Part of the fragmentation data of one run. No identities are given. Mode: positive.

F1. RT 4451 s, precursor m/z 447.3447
mz = 307.1291; int = 0.29
mz = 289.0240; int = 1.00
mz = 287.7321; int = 0.02
mz = 148.9264; int = 0.07
mz = 141.0461; int = 0.70
mz = 99.0923; int = 0.15
mz = 85.1047; int = 0.16

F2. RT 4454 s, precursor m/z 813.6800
mz = 796.7054; int = 0.04
mz = 795.8038; int = 0.53
mz = 794.8770; int = 0.07
mz = 778.7328; int = 0.03
mz = 777.9596; int = 0.04
mz = 755.7859; int = 0.03
mz = 754.7976; int = 0.02
mz = 753.8152; int = 0.05
mz = 683.7091; int = 0.02
mz = 628.6788; int = 0.14
mz = 627.6133; int = 0.03
mz = 184.0159; int = 1.00

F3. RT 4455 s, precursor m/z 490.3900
mz = 475.3908; int = 0.05
mz = 473.3975; int = 0.54
mz = 472.4257; int = 1.00
mz = 455.3210; int = 0.11
mz = 454.4256; int = 0.07
mz = 448.4254; int = 0.06
mz = 446.3385; int = 0.05
mz = 445.4798; int = 0.68
mz = 444.8145; int = 0.06
mz = 434.4267; int = 0.05
mz = 433.4699; int = 0.07
mz = 432.3868; int = 0.08
mz = 431.3232; int = 0.07
mz = 430.4438; int = 0.13
mz = 427.2716; int = 0.18
mz = 414.4032; int = 0.07
mz = 409.3282; int = 0.07
mz = 403.0523; int = 0.09
mz = 402.2716; int = 0.07
mz = 392.2649; int = 0.05
mz = 391.2865; int = 0.63
mz = 390.4201; int = 0.07
mz = 360.3374; int = 0.05
mz = 350.2852; int = 0.07
mz = 289.2416; int = 0.06
mz = 165.0901; int = 0.06
mz = 123.1305; int = 0.07
mz = 113.0823; int = 0.06

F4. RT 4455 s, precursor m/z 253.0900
mz = 235.1663; int = 0.03
mz = 235.1459; int = 0.02
mz = 217.1580; int = 0.03
mz = 211.1526; int = 0.03
mz = 211.0301; int = 0.18
mz = 195.1006; int = 0.03
mz = 195.0350; int = 0.04
mz = 177.1270; int = 0.03
mz = 168.9834; int = 1.00
mz = 150.9731; int = 0.05
mz = 149.1320; int = 0.04
mz = 137.0958; int = 0.02
mz = 132.9625; int = 0.18
mz = 126.9367; int = 0.15
mz = 123.1164; int = 0.03
mz = 123.0801; int = 0.03
mz = 121.1009; int = 0.02
mz = 116.9678; int = 0.07
mz = 109.1009; int = 0.04
mz = 108.9262; int = 0.57
mz = 100.1119; int = 0.07
mz = 95.0854; int = 0.03

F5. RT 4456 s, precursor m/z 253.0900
mz = 236.1129; int = 0.02
mz = 235.1534; int = 0.60
mz = 217.2025; int = 0.10
mz = 210.9695; int = 1.00
mz = 207.1346; int = 0.04
mz = 197.1454; int = 0.02
mz = 195.0966; int = 0.10
mz = 193.0141; int = 0.14
mz = 179.0634; int = 0.04
mz = 175.1182; int = 0.03
mz = 168.9572; int = 0.09
mz = 151.1630; int = 0.02
mz = 141.0587; int = 0.02
mz = 123.0855; int = 0.04
mz = 59.0797; int = 0.06

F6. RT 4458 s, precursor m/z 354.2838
mz = 337.2738; int = 0.31
mz = 175.0873; int = 0.69
mz = 103.0722; int = 1.00

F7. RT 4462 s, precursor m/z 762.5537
mz = 607.3903; int = 0.03
mz = 551.3257; int = 0.10
mz = 495.2640; int = 0.22
mz = 439.2018; int = 0.04
mz = 185.0763; int = 0.04
mz = 184.0725; int = 1.00
mz = 124.9993; int = 0.05
mz = 100.1118; int = 0.95

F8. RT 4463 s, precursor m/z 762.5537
mz = 745.8242; int = 0.11
mz = 744.7253; int = 0.12
mz = 727.8706; int = 0.03
mz = 717.7355; int = 0.04
mz = 702.3953; int = 0.02
mz = 664.2616; int = 0.03
mz = 663.4697; int = 1.00
mz = 607.4559; int = 0.10
mz = 577.6130; int = 0.02
mz = 183.9902; int = 0.19

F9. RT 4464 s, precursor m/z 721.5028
mz = 704.6608; int = 0.23
mz = 703.6151; int = 1.00
mz = 702.8307; int = 0.11
mz = 676.8456; int = 0.11
mz = 675.8903; int = 0.05
mz = 665.6158; int = 0.06
mz = 664.5145; int = 0.05
mz = 663.6492; int = 0.19
mz = 661.4413; int = 0.48
mz = 659.5748; int = 0.05
mz = 658.6761; int = 0.08
mz = 647.6127; int = 0.08
mz = 645.4674; int = 0.10
mz = 633.5059; int = 0.08
mz = 631.6241; int = 0.07
mz = 617.6005; int = 0.06
mz = 605.4952; int = 0.05
mz = 591.4460; int = 0.07
mz = 580.6609; int = 0.06
mz = 578.5375; int = 0.06
mz = 577.5868; int = 0.05
mz = 533.5232; int = 0.09
mz = 483.5248; int = 0.08
mz = 459.4445; int = 0.05
mz = 387.2708; int = 0.06
mz = 381.2358; int = 0.05
mz = 365.2041; int = 0.07
mz = 183.9674; int = 0.21

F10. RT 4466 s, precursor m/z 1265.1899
mz = 1248.3354; int = 1.00
mz = 1247.5994; int = 0.26
mz = 1246.5046; int = 0.11
mz = 1234.8252; int = 0.03
mz = 1229.3856; int = 0.04
mz = 1205.2472; int = 0.07
mz = 1192.2869; int = 0.05
mz = 1166.3712; int = 0.08
mz = 1092.1218; int = 0.06
mz = 1078.1539; int = 0.04
mz = 1056.4458; int = 0.06
mz = 1024.0195; int = 0.05
mz = 1023.0873; int = 0.03
mz = 955.8348; int = 0.04
mz = 894.0635; int = 0.03
mz = 805.9039; int = 0.03
mz = 751.7656; int = 0.05
mz = 632.7600; int = 0.05
mz = 612.6017; int = 0.04
mz = 578.4708; int = 0.06
mz = 561.6887; int = 0.04
mz = 559.5480; int = 0.03
mz = 551.5591; int = 0.03
mz = 532.5046; int = 0.04
mz = 478.4826; int = 0.04
mz = 442.4399; int = 0.05
mz = 436.4608; int = 0.03
mz = 435.3579; int = 0.03

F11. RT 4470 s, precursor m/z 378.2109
mz = 361.1446; int = 0.52
mz = 360.2869; int = 1.00
mz = 359.3983; int = 0.25
mz = 343.1303; int = 0.11
mz = 342.2402; int = 0.10
mz = 333.2823; int = 0.19
mz = 320.2550; int = 0.12
mz = 319.1941; int = 0.13
mz = 318.2326; int = 0.15
mz = 315.1846; int = 0.15
mz = 248.1641; int = 0.11
mz = 222.0723; int = 0.07
mz = 195.1769; int = 0.06
mz = 183.1562; int = 0.06
mz = 165.1140; int = 0.06
mz = 153.0451; int = 0.06
mz = 139.0981; int = 0.06
mz = 137.1466; int = 0.07
mz = 123.1146; int = 0.13
mz = 115.0592; int = 0.15
mz = 113.1196; int = 0.09
mz = 111.0515; int = 0.08
mz = 109.1371; int = 0.06
mz = 101.0825; int = 0.07
mz = 100.1047; int = 0.17
mz = 99.1215; int = 0.16
mz = 97.0438; int = 0.15
mz = 95.0276; int = 0.06

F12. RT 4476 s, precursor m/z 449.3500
mz = 433.1313; int = 0.07
mz = 432.3341; int = 0.10
mz = 431.3465; int = 0.88
mz = 413.4135; int = 0.07
mz = 407.2431; int = 0.06
mz = 404.3334; int = 0.04
mz = 391.4556; int = 0.11
mz = 389.3257; int = 0.12
mz = 373.2896; int = 0.05
mz = 361.3909; int = 0.03
mz = 350.2794; int = 0.05
mz = 319.3009; int = 0.04
mz = 309.2621; int = 0.31
mz = 308.2857; int = 0.27
mz = 307.2171; int = 0.06
mz = 295.3316; int = 0.03
mz = 292.0707; int = 0.03
mz = 291.1763; int = 1.00
mz = 290.1617; int = 0.95
mz = 289.1510; int = 0.41
mz = 165.1798; int = 0.03
mz = 151.0934; int = 0.05
mz = 150.0697; int = 0.07
mz = 149.0754; int = 0.09
mz = 143.1404; int = 0.15
mz = 142.1375; int = 0.64
mz = 141.1041; int = 0.86
mz = 99.1034; int = 0.21

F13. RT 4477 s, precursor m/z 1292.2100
mz = 1275.4695; int = 0.21
mz = 1274.2966; int = 1.00
mz = 1273.6311; int = 0.23
mz = 1261.9506; int = 0.08
mz = 1259.9651; int = 0.10
mz = 1257.2332; int = 0.13
mz = 1256.3221; int = 0.09
mz = 1235.0165; int = 0.13
mz = 1233.3843; int = 0.13
mz = 1232.2554; int = 0.29
mz = 1230.4620; int = 0.16
mz = 1220.4492; int = 0.08
mz = 1211.0703; int = 0.05
mz = 1206.3090; int = 0.07
mz = 1204.4061; int = 0.10
mz = 1190.2694; int = 0.05
mz = 1187.1683; int = 0.06
mz = 1182.0872; int = 0.07
mz = 1176.0123; int = 0.05
mz = 1132.4602; int = 0.07
mz = 1120.9031; int = 0.05
mz = 1106.3368; int = 0.05
mz = 1050.4725; int = 0.06
mz = 992.8096; int = 0.07
mz = 992.0365; int = 0.05
mz = 860.6250; int = 0.06
mz = 728.6052; int = 0.05
mz = 685.9438; int = 0.05

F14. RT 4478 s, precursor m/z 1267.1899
mz = 1250.3159; int = 0.83
mz = 1249.3110; int = 1.00
mz = 1248.6281; int = 0.15
mz = 1239.1473; int = 0.09
mz = 1238.1765; int = 0.09
mz = 1231.5590; int = 0.34
mz = 1224.8986; int = 0.15
mz = 1223.2908; int = 0.13
mz = 1222.2798; int = 0.38
mz = 1220.4789; int = 0.07
mz = 1207.9076; int = 0.11
mz = 1207.2638; int = 0.12
mz = 1182.2144; int = 0.11
mz = 1171.9556; int = 0.11
mz = 1127.2181; int = 0.16
mz = 1109.2582; int = 0.09
mz = 1055.3822; int = 0.07
mz = 1015.2415; int = 0.09
mz = 1012.8636; int = 0.10
mz = 1004.7927; int = 0.09
mz = 966.7667; int = 0.12
mz = 944.3154; int = 0.09
mz = 936.2235; int = 0.09
mz = 832.9583; int = 0.08
mz = 775.6455; int = 0.11
mz = 670.7838; int = 0.07
mz = 536.5457; int = 0.11
mz = 461.3301; int = 0.09

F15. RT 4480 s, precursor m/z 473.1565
mz = 417.2176; int = 0.06
mz = 361.1569; int = 0.03
mz = 237.0819; int = 0.36
mz = 195.0350; int = 1.00
mz = 116.9676; int = 0.19
mz = 103.0751; int = 0.05

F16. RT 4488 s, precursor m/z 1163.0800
mz = 1145.2627; int = 0.03
mz = 918.0276; int = 0.04
mz = 889.9069; int = 0.82
mz = 862.8119; int = 0.03
mz = 861.8729; int = 1.00

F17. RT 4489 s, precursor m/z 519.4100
mz = 503.1280; int = 0.09
mz = 502.4100; int = 0.19
mz = 501.4571; int = 1.00
mz = 500.5042; int = 0.06
mz = 484.2556; int = 0.06
mz = 483.3212; int = 0.09
mz = 475.4452; int = 0.03
mz = 474.3766; int = 0.12
mz = 473.3837; int = 0.05
mz = 462.4995; int = 0.04
mz = 461.4185; int = 0.16
mz = 459.3309; int = 0.11
mz = 457.4442; int = 0.06
mz = 445.3162; int = 0.10
mz = 443.2657; int = 0.07
mz = 431.2381; int = 0.04
mz = 420.4084; int = 0.06
mz = 419.2508; int = 0.03
mz = 417.3003; int = 0.03
mz = 407.4507; int = 0.03
mz = 389.3846; int = 0.03
mz = 313.0458; int = 0.03
mz = 293.1382; int = 0.03
mz = 281.1244; int = 0.05
mz = 253.1460; int = 0.04
mz = 195.0882; int = 0.06
mz = 151.0670; int = 0.03
mz = 123.0653; int = 0.03

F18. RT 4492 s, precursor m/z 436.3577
mz = 419.3777; int = 0.06
mz = 418.3244; int = 0.16
mz = 417.4148; int = 0.03
mz = 401.2324; int = 0.02
mz = 392.2194; int = 0.03
mz = 391.2701; int = 1.00
mz = 376.3105; int = 0.03
mz = 324.9301; int = 0.04
mz = 324.1095; int = 0.02
mz = 322.9817; int = 0.02
mz = 100.0541; int = 0.46

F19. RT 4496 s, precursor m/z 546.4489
mz = 529.4518; int = 0.16
mz = 528.4603; int = 0.12
mz = 527.8173; int = 0.02
mz = 483.3351; int = 0.03
mz = 447.3514; int = 1.00
mz = 289.0885; int = 0.02

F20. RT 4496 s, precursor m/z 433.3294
mz = 416.2152; int = 0.05
mz = 415.3345; int = 0.18
mz = 414.4261; int = 0.02
mz = 397.4077; int = 0.02
mz = 388.2676; int = 0.02
mz = 373.3035; int = 0.02
mz = 322.8891; int = 0.24
mz = 320.9256; int = 0.28
mz = 318.9970; int = 0.03
mz = 307.1853; int = 0.24
mz = 293.8512; int = 0.02
mz = 293.1092; int = 0.26
mz = 289.0744; int = 1.00
mz = 275.0627; int = 0.90
mz = 210.8854; int = 0.04
mz = 209.0262; int = 0.03
mz = 149.0034; int = 0.16
mz = 141.0773; int = 0.57
mz = 127.0803; int = 0.55
mz = 99.0844; int = 0.12
mz = 85.0856; int = 0.29

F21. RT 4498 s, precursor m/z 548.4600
mz = 531.4589; int = 0.56
mz = 530.5525; int = 1.00
mz = 529.7303; int = 0.12
mz = 516.3738; int = 0.04
mz = 513.5480; int = 0.18
mz = 512.5632; int = 0.09
mz = 503.4928; int = 0.08
mz = 493.4508; int = 0.11
mz = 490.3875; int = 0.12
mz = 488.5889; int = 0.15
mz = 487.5634; int = 0.05
mz = 485.3371; int = 0.09
mz = 475.5637; int = 0.12
mz = 470.9036; int = 0.04
mz = 467.3908; int = 0.07
mz = 449.3416; int = 0.54
mz = 448.2250; int = 0.18
mz = 435.1579; int = 0.05
mz = 431.3556; int = 0.06
mz = 419.3374; int = 0.06
mz = 418.3594; int = 0.15
mz = 417.3499; int = 0.08
mz = 409.1642; int = 0.05
mz = 341.1920; int = 0.06
mz = 306.2535; int = 0.17
mz = 305.2455; int = 0.11
mz = 237.2437; int = 0.06
mz = 169.0884; int = 0.05

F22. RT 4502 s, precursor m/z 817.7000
mz = 801.4830; int = 0.02
mz = 800.7118; int = 0.06
mz = 799.7930; int = 0.46
mz = 798.9562; int = 0.08
mz = 782.4987; int = 0.03
mz = 781.6633; int = 0.06
mz = 771.8024; int = 0.03
mz = 759.7557; int = 0.03
mz = 758.7979; int = 0.02
mz = 757.7793; int = 0.08
mz = 757.1693; int = 0.02
mz = 741.7743; int = 0.02
mz = 730.7606; int = 0.02
mz = 186.0003; int = 0.04
mz = 185.0163; int = 0.12
mz = 184.0301; int = 1.00

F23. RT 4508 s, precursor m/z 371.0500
mz = 355.8910; int = 0.03
mz = 355.0499; int = 1.00
mz = 354.2001; int = 0.04
mz = 353.1198; int = 0.25
mz = 352.2103; int = 0.08
mz = 328.9737; int = 0.58
mz = 326.2794; int = 0.03
mz = 325.2787; int = 0.03
mz = 313.1755; int = 0.02
mz = 311.1376; int = 0.08
mz = 294.9053; int = 0.05
mz = 283.0471; int = 0.02
mz = 269.0759; int = 0.02
mz = 259.1113; int = 0.32
mz = 241.1197; int = 0.09
mz = 194.9826; int = 0.13
mz = 146.9711; int = 0.09
mz = 128.9466; int = 0.09
mz = 106.0027; int = 0.02
mz = 100.1002; int = 0.03

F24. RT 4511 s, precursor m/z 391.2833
mz = 374.2733; int = 0.02
mz = 373.3259; int = 0.14
mz = 279.1695; int = 1.00
mz = 261.0470; int = 0.25
mz = 167.0020; int = 0.21
mz = 148.9844; int = 0.95
mz = 113.0942; int = 0.34

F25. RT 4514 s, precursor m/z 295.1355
mz = 278.1730; int = 0.08
mz = 277.1990; int = 1.00
mz = 267.2960; int = 0.05
mz = 259.1946; int = 0.17
mz = 253.2295; int = 0.05
mz = 249.1968; int = 0.09
mz = 241.2131; int = 0.03
mz = 239.2089; int = 0.03
mz = 238.1784; int = 0.03
mz = 237.0817; int = 0.45
mz = 235.1059; int = 0.13
mz = 221.1826; int = 0.05
mz = 219.1640; int = 0.03
mz = 217.1878; int = 0.03
mz = 209.1512; int = 0.03
mz = 207.0584; int = 0.12
mz = 183.1237; int = 0.04
mz = 181.0710; int = 0.03
mz = 179.1077; int = 0.05
mz = 177.2015; int = 0.04
mz = 157.1093; int = 0.03
mz = 151.1096; int = 0.04
mz = 149.1029; int = 0.09
mz = 137.0586; int = 0.06
mz = 133.1270; int = 0.03
mz = 125.1023; int = 0.03
mz = 123.1374; int = 0.07
mz = 111.1239; int = 0.03

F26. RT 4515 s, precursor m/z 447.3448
mz = 307.1869; int = 0.30
mz = 289.1068; int = 1.00
mz = 148.9828; int = 0.05
mz = 141.0567; int = 0.65
mz = 99.0951; int = 0.14
mz = 85.1048; int = 0.16

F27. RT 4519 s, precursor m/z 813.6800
mz = 796.7971; int = 0.04
mz = 795.7709; int = 0.43
mz = 794.9435; int = 0.07
mz = 771.7909; int = 0.02
mz = 753.6414; int = 0.04
mz = 725.7166; int = 0.03
mz = 673.6418; int = 0.02
mz = 628.5994; int = 0.14
mz = 183.9887; int = 1.00

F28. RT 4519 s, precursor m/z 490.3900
mz = 430.3913; int = 0.02
mz = 148.8926; int = 0.02
mz = 139.1115; int = 0.02
mz = 125.0962; int = 0.02
mz = 123.0799; int = 0.02
mz = 111.1169; int = 0.02
mz = 109.1010; int = 0.04
mz = 100.1119; int = 1.00
mz = 97.0647; int = 0.02

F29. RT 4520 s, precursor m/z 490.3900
mz = 473.3784; int = 0.53
mz = 472.2901; int = 0.96
mz = 456.4781; int = 0.04
mz = 455.3314; int = 0.11
mz = 454.4219; int = 0.08
mz = 448.4266; int = 0.05
mz = 446.3021; int = 0.05
mz = 445.4208; int = 0.40
mz = 444.7644; int = 0.11
mz = 439.2929; int = 0.05
mz = 434.2762; int = 0.07
mz = 433.3692; int = 0.08
mz = 430.2292; int = 0.26
mz = 427.3524; int = 0.18
mz = 414.3944; int = 0.06
mz = 409.3351; int = 0.05
mz = 402.0869; int = 0.07
mz = 391.3090; int = 1.00
mz = 390.4737; int = 0.09
mz = 365.3489; int = 0.05
mz = 360.2864; int = 0.08
mz = 334.2376; int = 0.04
mz = 327.2332; int = 0.04
mz = 308.2324; int = 0.09
mz = 271.1716; int = 0.05
mz = 215.2185; int = 0.06
mz = 139.0611; int = 0.05
mz = 123.0821; int = 0.07

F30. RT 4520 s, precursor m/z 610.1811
mz = 418.9930; int = 0.07
mz = 415.0361; int = 0.09
mz = 400.9836; int = 0.12
mz = 373.0780; int = 0.03
mz = 355.0688; int = 1.00
mz = 344.9750; int = 0.06
mz = 299.0608; int = 0.20
mz = 285.0088; int = 0.37
mz = 283.2627; int = 0.06
mz = 281.0503; int = 0.15
mz = 266.9976; int = 0.05
mz = 239.0942; int = 0.13
mz = 225.0421; int = 0.02
mz = 221.0836; int = 0.29
mz = 167.0550; int = 0.05
mz = 149.0444; int = 0.19
mz = 100.1120; int = 0.08

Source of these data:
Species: Mus musculus
MS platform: LTQ Orbitrap Velos
Preparation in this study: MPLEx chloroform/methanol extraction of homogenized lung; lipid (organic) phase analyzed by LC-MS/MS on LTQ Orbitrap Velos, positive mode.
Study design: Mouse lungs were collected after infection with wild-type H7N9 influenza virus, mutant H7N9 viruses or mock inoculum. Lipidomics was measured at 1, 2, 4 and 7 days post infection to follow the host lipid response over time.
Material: lung
Method: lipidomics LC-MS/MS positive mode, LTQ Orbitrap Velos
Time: 1 days
Data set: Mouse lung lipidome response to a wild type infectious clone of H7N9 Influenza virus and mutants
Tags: omics, lipidomics, H7N9
